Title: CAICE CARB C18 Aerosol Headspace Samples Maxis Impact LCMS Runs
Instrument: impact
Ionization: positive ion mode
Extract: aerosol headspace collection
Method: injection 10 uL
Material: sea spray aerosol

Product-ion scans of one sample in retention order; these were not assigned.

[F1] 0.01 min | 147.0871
[58.9541, 1] [70.0928, 1] [92.0445, 2] [97.0355, 1] [104.0504, 2] [119.0607, 12] [120.0812, 1] [131.0604, 42] [132.0327, 2] [132.0681, 100] [133.0731, 7] [134.0755, 1].

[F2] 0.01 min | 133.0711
[65.0487, 7] [92.0512, 100] [93.9014, 5] [101.0890, 11] [102.9450, 5] [104.1003, 8] [109.8758, 7] [117.0884, 8] [117.8924, 12] [118.0526, 18] [131.0631, 16].

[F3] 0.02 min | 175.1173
[70.0745, 3] [79.0111, 3] [82.0017, 3] [98.9739, 8] [104.0506, 3] [118.0782, 3] [119.0593, 6] [120.0615, 6] [131.0604, 36] [131.0904, 3] [131.9627, 3] [132.0683, 100] [133.0726, 15] [138.9456, 3] [145.0776, 15] [146.0884, 8] [151.9803, 3] [158.0911, 3].

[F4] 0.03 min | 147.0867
[71.9785, 1] [85.1009, 1] [92.0467, 3] [104.0479, 4] [105.0570, 1] [109.8467, 1] [119.0607, 12] [120.0637, 6] [131.0607, 42] [132.0122, 2] [132.0679, 100] [133.0732, 6] [145.0773, 1].

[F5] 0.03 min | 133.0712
[45.0037, 25] [78.9952, 32] [92.0467, 100] [93.0502, 27] [93.0664, 36] [104.0638, 37] [105.8751, 38] [105.9509, 23] [118.0479, 49] [124.8610, 30] [131.0595, 92].

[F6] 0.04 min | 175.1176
[46.0667, 2] [54.9989, 2] [62.9423, 2] [67.0268, 2] [68.8941, 2] [92.0471, 3] [98.9748, 5] [107.1250, 2] [115.0338, 2] [119.0615, 4] [131.0603, 24] [132.0688, 100] [132.9588, 3] [133.0748, 10] [134.1296, 2] [145.0757, 25] [146.0785, 5] [153.9726, 2].

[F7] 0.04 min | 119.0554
[91.0444, 7] [92.0470, 20] [102.0361, 11] [119.0590, 100].

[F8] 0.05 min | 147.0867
[68.9916, 2] [73.0573, 1] [92.0458, 2] [104.0488, 2] [105.0508, 2] [119.0604, 16] [120.0614, 2] [131.0602, 50] [131.8881, 1] [132.0679, 100] [133.0700, 8] [133.0995, 1] [139.9135, 1] [145.0787, 1].

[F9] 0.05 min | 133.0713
[60.9249, 4] [66.9226, 3] [76.0710, 4] [80.9283, 3] [89.9151, 5] [91.0406, 3] [92.0480, 23] [93.0520, 4] [104.0478, 4] [118.0517, 13] [124.9722, 4] [128.9765, 3] [130.0220, 5] [131.0611, 7] [133.0750, 100].

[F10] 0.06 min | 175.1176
[86.8638, 3] [88.0149, 3] [92.0548, 3] [98.9737, 4] [107.0859, 3] [119.0589, 8] [120.0640, 3] [131.0592, 34] [132.0684, 100] [132.8582, 3] [132.9606, 6] [133.0723, 10] [133.8365, 3] [139.0512, 3] [145.0746, 13] [146.0847, 9] [158.0886, 3] [159.0875, 3].

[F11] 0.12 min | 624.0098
[289.9423, 2] [291.9420, 2] [331.9508, 2] [351.9616, 1] [373.9716, 2] [393.9741, 2] [413.9768, 5] [415.9707, 3] [455.9841, 4] [457.9772, 2] [475.9921, 4] [477.9910, 6] [496.0045, 2] [540.0071, 17] [541.0081, 2] [558.0178, 6] [559.0100, 2] [622.0283, 100].

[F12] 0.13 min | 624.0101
[292.9186, 1] [311.9575, 1] [331.9539, 2] [393.9709, 2] [413.9753, 1] [415.9716, 2] [455.9833, 3] [457.9915, 1] [475.9914, 2] [477.9911, 4] [540.0048, 13] [541.0117, 2] [558.0129, 3] [622.0293, 100].

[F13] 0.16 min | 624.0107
[274.9293, 1] [287.9440, 1] [289.9422, 2] [331.9602, 2] [351.9653, 2] [393.9727, 2] [395.9636, 1] [413.9822, 2] [415.9681, 2] [415.9822, 2] [455.9881, 4] [457.9834, 1] [475.9957, 4] [477.9904, 5] [540.0067, 14] [541.0125, 2] [558.0163, 4] [622.0287, 100].

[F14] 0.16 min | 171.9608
[47.0411, 8] [92.0549, 7] [113.9614, 9] [114.9508, 8] [120.9458, 9] [131.0594, 28] [132.0683, 100] [132.9639, 27] [133.0859, 10] [143.0592, 8] [145.0782, 19] [146.0898, 16] [150.9697, 6] [155.1025, 9] [157.0852, 7] [158.0837, 11] [160.1658, 7] [160.9368, 8].

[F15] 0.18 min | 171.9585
[98.9749, 9] [109.0603, 5] [111.9873, 9] [119.0565, 12] [127.9533, 9] [131.0593, 29] [132.0683, 100] [132.9544, 6] [133.0713, 6] [139.9979, 7] [145.0757, 17] [148.9679, 12] [155.9706, 7] [157.0802, 5] [158.0833, 14].

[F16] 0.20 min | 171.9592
[60.0063, 12] [96.9945, 9] [104.0436, 10] [118.0502, 14] [119.0647, 11] [131.0591, 13] [131.9818, 9] [132.0252, 9] [132.0687, 100] [132.1189, 7] [132.9568, 12] [133.0669, 9] [142.9511, 10] [145.0784, 8] [146.0911, 10] [157.0802, 12] [159.0979, 12] [171.9624, 10].

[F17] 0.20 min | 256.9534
[98.9743, 100] [107.0818, 10] [114.9475, 28] [116.9451, 10] [116.9863, 18] [131.9548, 14] [132.9585, 70] [134.9593, 10] [142.9528, 30] [150.9710, 19] [155.9706, 17] [158.9976, 32] [172.9338, 10] [173.9635, 12] [173.9928, 16] [177.0069, 17] [191.9709, 27] [226.9591, 10].

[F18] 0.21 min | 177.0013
[47.9691, 2] [78.9883, 2] [82.0252, 3] [98.9741, 100] [99.9769, 2] [100.9747, 3] [101.0053, 4] [116.9865, 12] [119.0310, 2] [119.0605, 3] [131.0588, 20] [132.0684, 73] [133.0715, 16] [140.0073, 2] [145.0749, 15] [159.0918, 3] [175.0823, 4] [175.1248, 39].

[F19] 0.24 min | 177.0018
[64.0056, 5] [74.9685, 5] [88.9317, 5] [96.9398, 5] [98.9746, 100] [105.9532, 5] [114.9539, 5] [116.9859, 12] [119.0603, 13] [131.0625, 25] [132.0678, 60] [132.1008, 6] [133.0750, 14] [145.0758, 11] [147.0857, 7] [158.0414, 5] [159.0972, 5] [175.1248, 34].

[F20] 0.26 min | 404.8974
[94.0482, 5] [122.9423, 6] [164.9197, 100] [165.9294, 5] [166.9183, 7] [180.8960, 21] [182.8916, 6] [202.7665, 5] [240.9090, 23] [240.9869, 5] [258.9199, 7] [262.9799, 6] [304.8601, 6] [306.8661, 6] [308.8766, 8] [322.8343, 5] [322.9105, 18] [324.8269, 6].

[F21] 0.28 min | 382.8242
[104.9884, 5] [164.9216, 100] [166.9158, 12] [180.8915, 10] [232.9063, 15] [232.9878, 5] [240.9075, 13] [246.9292, 5] [258.9191, 13] [262.9905, 8] [300.8358, 22] [306.8505, 13] [316.8716, 5] [318.8499, 24] [319.8378, 5] [322.9049, 12] [324.9211, 9] [380.8760, 5].

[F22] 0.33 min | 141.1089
[48.0642, 7] [98.0695, 16] [98.9740, 15] [98.9935, 7] [99.9724, 6] [106.0614, 5] [111.9955, 6] [112.0166, 7] [112.0870, 100] [112.8495, 5] [113.0872, 8] [114.0958, 6] [135.0031, 9].

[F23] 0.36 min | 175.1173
[46.9947, 3] [47.9994, 3] [98.9780, 6] [104.0475, 3] [112.0734, 4] [119.0608, 6] [128.0675, 4] [131.0615, 24] [132.0684, 100] [132.1299, 5] [133.0707, 14] [136.9231, 4] [141.9433, 4] [145.0781, 12] [146.0852, 5] [154.0985, 4] [159.0903, 4] [173.1116, 4].

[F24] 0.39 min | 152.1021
[92.0455, 11] [95.0634, 14] [104.0844, 12] [105.0647, 11] [107.0744, 15] [108.0811, 100] [108.8986, 11] [109.0819, 36] [110.0326, 12] [110.0879, 20] [113.1141, 11] [119.0703, 22] [120.0794, 11] [122.0833, 14] [132.0758, 21] [134.0989, 12] [137.0941, 11] [150.0881, 13].

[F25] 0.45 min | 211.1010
[98.0588, 31] [108.0785, 25] [109.0741, 19] [110.0590, 24] [111.0476, 16] [112.0748, 100] [114.0897, 15] [121.0904, 26] [122.0907, 14] [126.0924, 19] [127.0841, 16] [136.0766, 13] [137.0814, 33] [139.0888, 22] [141.1039, 21] [152.1069, 21] [164.1075, 42] [165.1139, 22].

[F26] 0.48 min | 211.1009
[95.0711, 20] [108.0793, 65] [109.0831, 22] [111.0885, 27] [112.0765, 100] [114.0890, 20] [120.0836, 24] [123.0902, 20] [132.8997, 21] [136.0755, 32] [136.1123, 50] [137.0851, 92] [138.0905, 27] [141.1014, 35] [150.0949, 28] [152.1110, 38] [154.0843, 23] [164.1078, 96].

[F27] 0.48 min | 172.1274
[87.9386, 13] [93.0613, 12] [96.9829, 12] [98.9775, 11] [112.1119, 20] [113.0359, 13] [115.0149, 11] [119.0611, 33] [120.0705, 12] [121.0885, 13] [127.0552, 12] [131.0610, 39] [132.0685, 100] [136.1147, 13] [144.0795, 12] [145.0796, 28] [156.0055, 11] [157.0755, 11].

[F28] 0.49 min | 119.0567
[56.0691, 1] [58.9816, 1] [60.9607, 1] [85.0937, 1] [91.0008, 1] [92.0486, 11] [93.0518, 2] [102.0326, 1] [117.0423, 1] [119.0605, 100].

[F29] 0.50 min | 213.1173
[95.0578, 3] [96.0659, 2] [108.0792, 2] [109.0762, 100] [110.0803, 6] [112.0750, 5] [120.0671, 1] [121.0759, 2] [122.0942, 2] [133.0774, 5] [134.0827, 5] [149.1071, 16] [150.1129, 2] [162.0800, 8] [167.1191, 51] [168.1216, 8] [177.1047, 8] [195.1148, 8].

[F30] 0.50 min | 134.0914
[78.8840, 18] [86.8991, 23] [91.0711, 18] [92.0497, 100] [93.0559, 23] [95.0032, 23] [104.0528, 21] [106.0636, 28] [107.0778, 26] [114.9508, 25] [117.0864, 31] [118.0517, 49] [119.0610, 26] [120.0791, 24] [120.9130, 22] [121.0836, 29] [131.0617, 43] [134.0884, 42].

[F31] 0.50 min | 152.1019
[96.9965, 5] [97.0665, 4] [99.0837, 3] [105.0596, 4] [106.0641, 20] [107.1045, 4] [118.0641, 7] [119.0711, 7] [125.0281, 3] [131.0740, 3] [132.0787, 10] [132.1167, 3] [133.0888, 12] [134.0967, 100] [135.0352, 4] [135.0994, 7] [138.0929, 4] [150.0426, 3].

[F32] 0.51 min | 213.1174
[95.0604, 2] [96.0686, 2] [108.0822, 2] [109.0765, 100] [110.0788, 8] [112.0759, 2] [120.0675, 1] [122.0944, 2] [124.1112, 5] [133.0762, 5] [134.0845, 5] [148.0999, 2] [149.1079, 11] [162.0805, 8] [167.1188, 40] [168.1221, 5] [177.1032, 7] [195.1145, 3].

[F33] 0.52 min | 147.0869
[52.9404, 2] [57.0292, 2] [84.9323, 2] [86.9102, 2] [92.0472, 3] [104.0465, 9] [111.9788, 1] [114.9550, 1] [117.0562, 1] [119.0616, 13] [131.0027, 1] [131.0606, 45] [131.9521, 1] [132.0686, 100] [133.0717, 9] [134.0091, 2] [143.9954, 2].

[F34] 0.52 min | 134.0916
[80.9462, 44] [92.0508, 68] [93.0594, 40] [99.9426, 44] [110.9584, 39] [112.9911, 37] [114.9571, 36] [117.0583, 33] [118.0584, 60] [119.0527, 39] [119.0830, 44] [120.0838, 43] [125.0056, 36] [130.0629, 36] [131.0609, 100] [132.0366, 32] [132.0708, 67] [134.0932, 75].

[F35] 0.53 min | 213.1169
[107.0829, 3] [108.0806, 3] [109.0762, 100] [110.0800, 8] [112.1128, 2] [122.0935, 3] [124.1131, 7] [125.1184, 2] [132.9570, 3] [133.0755, 8] [134.0829, 9] [148.0997, 4] [149.1080, 14] [162.0794, 5] [167.1187, 30] [168.1226, 4] [177.1030, 5] [195.1150, 4].

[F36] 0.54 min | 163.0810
[89.9208, 4] [92.0497, 9] [101.1331, 5] [105.9428, 4] [108.0770, 4] [108.9959, 4] [109.0816, 4] [118.0608, 6] [119.0614, 8] [123.0434, 4] [131.0610, 23] [132.0687, 59] [133.0751, 9] [145.0764, 100] [146.0841, 10] [150.9161, 4] [151.9657, 4] [161.1042, 9].

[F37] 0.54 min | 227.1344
[97.0745, 5] [109.0748, 5] [110.0821, 4] [123.0921, 100] [124.0948, 9] [128.0724, 3] [147.0960, 3] [148.1003, 7] [155.0029, 3] [161.1045, 4] [162.1137, 4] [163.1240, 7] [164.1204, 4] [176.0903, 5] [181.1341, 45] [182.1372, 9] [191.1199, 5] [209.1262, 12].

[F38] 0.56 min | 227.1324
[110.0823, 2] [122.0995, 4] [123.0920, 100] [124.0952, 18] [135.0909, 3] [136.1053, 2] [137.1024, 5] [141.1124, 5] [147.0920, 4] [148.1014, 10] [149.1017, 3] [157.1003, 4] [163.1239, 11] [176.1006, 6] [181.1343, 77] [182.1379, 6] [198.1318, 3] [209.1283, 9].

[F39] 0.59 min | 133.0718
[65.9340, 4] [71.9061, 4] [91.1205, 3] [92.0486, 100] [93.0525, 17] [98.9730, 3] [104.0509, 3] [116.0002, 4] [117.0470, 5] [118.0526, 31] [123.8567, 4] [131.0621, 26].

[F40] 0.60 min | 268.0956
[112.0863, 7] [119.0313, 8] [123.0833, 5] [129.0242, 4] [133.0761, 8] [134.0761, 6] [136.0614, 100] [137.0665, 6] [141.0914, 7] [141.1123, 14] [143.0409, 5] [146.9241, 6] [152.0563, 14] [155.0016, 12] [173.0093, 5] [173.1041, 4] [185.9286, 5] [197.1257, 4].

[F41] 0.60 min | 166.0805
[94.0645, 35] [103.0538, 48] [109.0705, 25] [119.0724, 18] [120.0823, 46] [122.0606, 60] [123.0678, 30] [124.0736, 74] [131.0743, 19] [134.0876, 20] [138.0931, 22] [148.1114, 100] [149.0020, 22] [149.0692, 32] [149.1104, 35] [150.0932, 21] [151.1043, 27] [164.0729, 19].

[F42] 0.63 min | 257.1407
[98.9736, 40] [116.9817, 11] [121.0749, 11] [124.0773, 12] [134.1064, 11] [135.0925, 100] [136.0955, 24] [150.1193, 18] [153.0995, 16] [155.9713, 13] [157.0257, 14] [158.9991, 20] [160.1021, 11] [175.1222, 21] [193.1340, 89] [211.1449, 35] [221.1288, 15] [239.1385, 28].

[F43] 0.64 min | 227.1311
[87.0234, 9] [97.0729, 9] [101.9387, 10] [108.0796, 14] [112.0832, 23] [123.0914, 71] [124.0747, 71] [125.0796, 12] [141.1124, 12] [148.0735, 21] [163.1245, 19] [166.0842, 10] [167.1188, 14] [176.0936, 14] [181.1340, 100] [191.1133, 11] [192.1346, 9] [225.1135, 13].

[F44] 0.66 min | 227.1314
[97.0840, 6] [106.0637, 6] [110.0845, 8] [123.0913, 100] [124.0766, 10] [124.0934, 17] [126.0925, 6] [141.1104, 11] [147.0933, 6] [148.0758, 7] [148.0977, 6] [149.1066, 6] [163.1246, 8] [166.1323, 7] [176.0925, 11] [181.1349, 71] [182.1399, 6] [191.1209, 6].

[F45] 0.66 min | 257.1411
[98.9729, 41] [109.0760, 40] [135.0920, 18] [136.1001, 20] [149.1071, 10] [153.1022, 15] [155.0049, 10] [155.9802, 12] [167.1174, 100] [168.1180, 11] [173.9832, 12] [175.1205, 10] [177.1023, 10] [193.1344, 34] [194.1340, 12] [211.1426, 26] [221.1705, 11] [239.1395, 21].

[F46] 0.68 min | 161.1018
[92.0460, 7] [96.0683, 4] [104.0538, 5] [117.0583, 4] [119.0602, 20] [131.0602, 14] [132.0698, 36] [133.0793, 5] [135.0979, 4] [137.0371, 5] [138.0143, 4] [141.0894, 6] [145.0027, 5] [145.0763, 100] [146.0809, 13] [147.0901, 4] [148.0632, 8] [158.0812, 5].

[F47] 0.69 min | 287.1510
[96.0830, 4] [120.0804, 8] [121.0749, 8] [122.0825, 6] [135.0920, 7] [136.0998, 36] [137.1066, 15] [138.0878, 6] [148.0771, 9] [161.1098, 6] [179.1193, 100] [180.1225, 13] [189.1027, 7] [207.1138, 9] [208.1125, 6] [225.1254, 36] [226.1257, 10] [241.1565, 5].

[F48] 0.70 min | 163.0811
[65.0632, 5] [85.1120, 5] [92.0452, 5] [105.0481, 5] [107.0728, 7] [116.0472, 5] [119.0608, 17] [120.0646, 6] [121.0158, 5] [124.9921, 5] [131.0607, 11] [132.0704, 26] [142.9950, 5] [145.0769, 100] [146.0794, 8] [147.0869, 7] [149.0217, 6] [161.1074, 15].

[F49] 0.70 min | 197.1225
[95.0590, 7] [98.9738, 29] [107.0634, 6] [108.0829, 7] [109.0435, 6] [109.0709, 11] [118.0696, 7] [121.0833, 7] [122.0904, 10] [123.0917, 100] [124.0735, 6] [124.0957, 6] [146.0878, 9] [154.1214, 7] [159.0955, 6] [179.1171, 11] [183.0141, 6] [197.1251, 10].

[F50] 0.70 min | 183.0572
[108.0816, 17] [116.0686, 14] [123.0906, 25] [124.0733, 31] [135.0662, 31] [137.1131, 24] [138.0883, 28] [138.1168, 26] [139.0835, 31] [140.1111, 19] [147.0920, 18] [150.0911, 100] [151.0878, 39] [152.1052, 50] [163.1417, 15] [164.9991, 16] [166.1137, 23] [181.1305, 83].

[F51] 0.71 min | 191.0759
[92.0484, 1] [104.0484, 7] [119.0599, 3] [131.0611, 100] [132.0665, 14] [132.9574, 1] [133.0716, 1] [145.0771, 43] [146.0794, 3] [173.0723, 47] [174.0752, 7] [175.0812, 2].

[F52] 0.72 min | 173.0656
[46.9143, 5] [69.9198, 4] [104.0494, 7] [117.0520, 4] [118.0221, 4] [119.0093, 4] [119.0589, 16] [124.0846, 4] [126.9722, 4] [131.0614, 61] [132.0682, 100] [133.0725, 13] [140.9808, 4] [145.0771, 28] [146.0843, 6] [157.0403, 4] [158.0862, 4] [159.0903, 14].

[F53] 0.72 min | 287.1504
[112.0833, 9] [120.0799, 11] [121.0769, 7] [122.0819, 7] [135.0950, 10] [136.1000, 19] [137.1077, 17] [148.0738, 13] [151.1158, 8] [161.1091, 11] [161.1287, 11] [179.1191, 100] [180.1174, 16] [185.1051, 7] [189.1058, 10] [225.1254, 39] [239.1362, 7] [269.1527, 7].

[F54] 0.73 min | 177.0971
[92.0491, 2] [104.0490, 2] [118.0531, 3] [119.0604, 9] [120.0627, 1] [131.0607, 36] [132.0684, 26] [133.0728, 4] [143.0638, 2] [144.0683, 2] [145.0771, 9] [146.0828, 3] [157.0777, 2] [158.0846, 4] [159.0931, 100] [160.0959, 10] [175.1243, 4].

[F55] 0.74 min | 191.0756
[92.0470, 4] [92.9405, 1] [104.0486, 10] [106.9599, 1] [116.9659, 1] [118.0644, 1] [119.0602, 2] [131.0614, 100] [132.0661, 15] [133.0685, 4] [135.1040, 1] [142.9573, 1] [145.0761, 51] [146.0790, 6] [147.0867, 1] [173.0726, 47] [174.0761, 5] [177.1143, 1].

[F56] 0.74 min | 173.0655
[93.9285, 4] [111.0506, 4] [111.1030, 3] [119.0575, 5] [124.0448, 4] [126.0573, 4] [127.1134, 4] [130.8694, 4] [130.9535, 3] [131.0614, 27] [131.9853, 3] [132.0689, 100] [133.0747, 5] [145.0735, 17] [146.0884, 10] [158.0873, 5] [158.8097, 4] [159.0944, 24].

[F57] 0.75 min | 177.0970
[92.0473, 3] [98.9747, 2] [104.0488, 5] [118.0529, 5] [119.0609, 12] [120.0634, 2] [131.0612, 47] [132.0684, 35] [133.0743, 6] [143.0618, 2] [144.0692, 2] [145.0759, 10] [146.0825, 2] [157.0764, 2] [158.0865, 5] [159.0929, 100] [160.0954, 12] [175.1244, 11].

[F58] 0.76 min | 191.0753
[104.0504, 9] [105.0313, 4] [108.0860, 7] [119.0612, 23] [120.0645, 5] [131.0601, 100] [132.0692, 16] [132.9547, 5] [135.0589, 12] [145.0767, 34] [146.0813, 5] [148.0791, 5] [151.0630, 4] [152.0715, 5] [167.0384, 5] [173.0724, 48] [174.0730, 6] [176.0723, 8].

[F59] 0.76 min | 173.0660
[58.0628, 6] [62.9219, 5] [92.0626, 4] [98.9734, 5] [99.0640, 5] [104.0489, 4] [111.9095, 5] [119.0583, 7] [122.0599, 5] [124.9925, 5] [130.9787, 5] [131.0596, 30] [132.0682, 100] [133.0740, 8] [145.0767, 37] [146.0901, 11] [147.0809, 5] [159.0918, 10].

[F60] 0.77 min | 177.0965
[92.0497, 5] [119.0603, 10] [131.0606, 56] [132.0685, 72] [133.0713, 15] [134.0952, 3] [143.0658, 2] [144.0685, 3] [145.0758, 29] [146.0809, 7] [157.0788, 3] [158.0836, 5] [159.0921, 100] [160.0957, 20] [161.1015, 2] [162.0852, 3] [175.0910, 4] [175.1246, 28].

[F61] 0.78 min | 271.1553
[107.0836, 2] [121.0745, 3] [135.0826, 4] [136.1045, 2] [141.1133, 2] [149.1075, 17] [150.1128, 4] [154.1095, 2] [167.1192, 75] [168.1240, 10] [169.1239, 2] [207.1491, 3] [225.1613, 100] [226.1645, 15] [227.1690, 3] [235.1434, 3] [253.1554, 6] [254.1568, 2].

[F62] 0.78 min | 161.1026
[79.9277, 12] [101.0151, 9] [102.9735, 10] [104.0484, 14] [119.0593, 15] [121.0113, 11] [129.0646, 11] [131.0605, 44] [131.0828, 12] [132.0679, 100] [133.0745, 9] [133.0912, 10] [134.9823, 10] [145.0743, 44] [146.0829, 18] [147.0854, 9] [149.9110, 16] [153.0167, 11].

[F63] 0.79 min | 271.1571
[121.0750, 2] [149.1077, 31] [150.1104, 3] [154.1126, 2] [167.1194, 100] [168.1226, 14] [189.1381, 1] [202.1120, 1] [207.1481, 4] [217.1355, 1] [225.1613, 98] [226.1646, 14] [227.1671, 2] [235.1439, 2] [253.1560, 5] [254.1572, 1].

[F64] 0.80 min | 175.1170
[59.0396, 3] [92.0262, 3] [92.0485, 3] [98.0569, 3] [98.9743, 3] [116.0577, 3] [118.0510, 3] [119.0587, 10] [131.0601, 32] [132.0682, 100] [133.0723, 17] [142.0831, 3] [145.0760, 25] [146.0808, 9] [158.0795, 5] [159.0928, 45] [159.1304, 3] [163.0273, 3].

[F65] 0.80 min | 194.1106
[104.0499, 6] [108.0799, 6] [131.0628, 22] [132.0784, 17] [133.0880, 20] [134.0614, 7] [134.0966, 24] [135.1000, 9] [136.0761, 7] [137.0865, 5] [150.0897, 17] [151.0985, 6] [162.0966, 6] [164.0707, 46] [176.1080, 100] [177.1096, 24] [178.0859, 37] [179.0911, 24].

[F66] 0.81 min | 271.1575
[121.0759, 2] [123.0903, 1] [149.1083, 27] [150.1110, 4] [154.1128, 1] [167.1196, 100] [168.1225, 13] [179.1183, 1] [189.1406, 1] [207.1490, 4] [225.1621, 95] [226.1638, 12] [227.1653, 2] [235.1443, 2] [253.1565, 6].

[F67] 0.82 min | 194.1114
[104.0479, 4] [108.0796, 8] [131.0609, 15] [132.0815, 8] [133.0896, 23] [134.0659, 5] [134.0988, 20] [136.0761, 8] [149.0860, 4] [150.0917, 11] [151.0982, 5] [162.0930, 6] [164.0708, 54] [176.1079, 100] [177.1069, 16] [178.0870, 28] [178.1199, 6] [179.0929, 24].

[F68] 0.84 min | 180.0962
[57.0653, 3] [73.9594, 3] [91.0539, 9] [98.9727, 3] [117.0659, 3] [118.0650, 12] [119.0723, 12] [121.0891, 4] [123.0943, 3] [133.0372, 3] [134.0973, 100] [135.1021, 7] [147.1000, 3] [149.1209, 3] [162.1261, 3] [162.1440, 3] [163.1196, 3] [173.1066, 3].

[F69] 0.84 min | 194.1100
[98.9738, 31] [108.0844, 14] [124.0802, 19] [131.0570, 19] [132.0789, 14] [133.0853, 28] [134.0958, 18] [136.0728, 18] [137.0955, 16] [150.0946, 31] [164.0702, 23] [174.0734, 15] [176.1084, 100] [177.1086, 18] [178.0835, 27] [178.1237, 19] [179.0933, 14] [179.1129, 26].

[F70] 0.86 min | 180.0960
[91.0529, 13] [98.9730, 10] [107.0717, 5] [108.0348, 5] [109.0731, 8] [118.0654, 9] [119.0699, 11] [121.0903, 5] [123.0887, 12] [132.0793, 6] [134.0972, 100] [135.0995, 19] [146.1008, 8] [148.0761, 5] [150.0907, 16] [160.0956, 8] [166.1195, 5] [180.0989, 5].

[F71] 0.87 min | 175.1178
[86.1113, 3] [91.9806, 3] [98.9771, 4] [107.9956, 3] [112.9896, 6] [117.0564, 4] [118.0527, 3] [119.0610, 49] [131.0610, 32] [132.0687, 100] [133.0739, 10] [144.0653, 4] [145.0773, 15] [146.0815, 7] [147.0839, 5] [158.0846, 5] [159.0926, 89] [160.0947, 7].

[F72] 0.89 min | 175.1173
[92.0540, 3] [98.9735, 4] [104.0477, 4] [119.0598, 33] [120.0618, 3] [130.9924, 3] [131.0614, 23] [132.0686, 100] [133.0710, 16] [133.0942, 4] [143.0569, 4] [145.0752, 19] [146.0839, 8] [158.0929, 4] [159.0917, 72] [160.0695, 4] [160.0981, 6] [173.1057, 3].

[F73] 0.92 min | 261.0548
[98.9733, 100] [105.0400, 19] [116.9829, 42] [124.9936, 19] [126.9724, 19] [127.0747, 31] [132.9570, 23] [133.0772, 18] [140.0145, 18] [140.0568, 21] [144.9747, 18] [150.0159, 18] [152.0713, 19] [157.9722, 18] [183.0332, 29] [201.0487, 33] [204.1425, 43] [213.1203, 18].

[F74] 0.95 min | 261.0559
[98.9743, 100] [102.9734, 10] [105.0033, 10] [127.0192, 11] [127.0754, 10] [129.0195, 11] [130.0198, 10] [130.0419, 10] [142.9641, 13] [142.9926, 11] [146.0647, 10] [166.0220, 11] [201.0477, 15] [201.0988, 10] [202.0476, 14] [203.0607, 12] [231.1546, 10] [254.8972, 10].
